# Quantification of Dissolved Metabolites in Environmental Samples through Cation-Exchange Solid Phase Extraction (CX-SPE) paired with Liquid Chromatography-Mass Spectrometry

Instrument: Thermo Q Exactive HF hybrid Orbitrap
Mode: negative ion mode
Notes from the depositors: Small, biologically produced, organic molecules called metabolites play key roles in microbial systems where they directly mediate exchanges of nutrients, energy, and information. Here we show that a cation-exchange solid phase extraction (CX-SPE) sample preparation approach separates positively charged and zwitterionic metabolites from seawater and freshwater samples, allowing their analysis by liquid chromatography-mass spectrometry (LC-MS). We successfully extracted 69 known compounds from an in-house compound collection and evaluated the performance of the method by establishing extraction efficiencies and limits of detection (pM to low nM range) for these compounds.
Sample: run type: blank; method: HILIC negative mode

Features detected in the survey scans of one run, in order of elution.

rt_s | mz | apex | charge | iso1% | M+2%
275 | 178.062 | 4.5e4 | - | - | -
275 | 471.943 | 4.5e4 | - | - | -
275 | 223.074 | 4.5e4 | - | - | -
275 | 196.853 | 4.0e4 | - | - | -
275 | 178.073 | 3.9e4 | - | - | -
275 | 164.065 | 3.8e4 | - | - | -
275 | 164.057 | 3.8e4 | - | - | -
275 | 113.060 | 3.7e4 | - | - | -
275 | 180.077 | 3.6e4 | - | - | -
275 | 61.009 | 3.6e4 | - | - | -
275 | 232.084 | 3.5e4 | - | - | -
276 | 225.089 | 1.2e5 | - | - | -
276 | 216.089 | 1.0e5 | - | - | -
276 | 212.018 | 7.7e4 | - | - | -
277 | 198.078 | 1.7e5 | - | - | -
277 | 237.089 | 7.1e4 | - | - | -
277 | 199.074 | 5.8e4 | - | - | -
279 | 227.068 | 6.3e4 | - | - | -
280 | 94.931 | 5.2e4 | - | - | -
280 | 229.084 | 4.0e4 | - | - | -
281 | 61.017 | 2.5e5 | - | - | -
281 | 62.984 | 9.4e4 | - | - | -
281 | 205.073 | 6.8e4 | - | - | -
281 | 151.051 | 4.6e4 | - | - | -
281 | 215.068 | 4.2e4 | - | - | -
281 | 212.240 | 4.2e4 | - | - | -
281 | 158.035 | 4.1e4 | - | - | -
281 | 168.030 | 4.0e4 | - | - | -
281 | 223.872 | 3.7e4 | - | - | -
282 | 235.954 | 2.7e5 | - | - | -
282 | 209.949 | 6.9e4 | - | - | -
282 | 157.086 | 4.6e4 | - | - | -
282 | 444.200 | 4.2e4 | - | - | -
283 | 214.081 | 2.4e5 | - | - | -
283 | 63.991 | 1.6e5 | - | - | -
283 | 141.000 | 1.5e5 | - | - | -
283 | 313.931 | 1.5e5 | - | - | -
283 | 194.856 | 6.0e4 | - | - | -
283 | 251.032 | 5.8e4 | - | - | -
283 | 221.875 | 4.7e4 | - | - | -
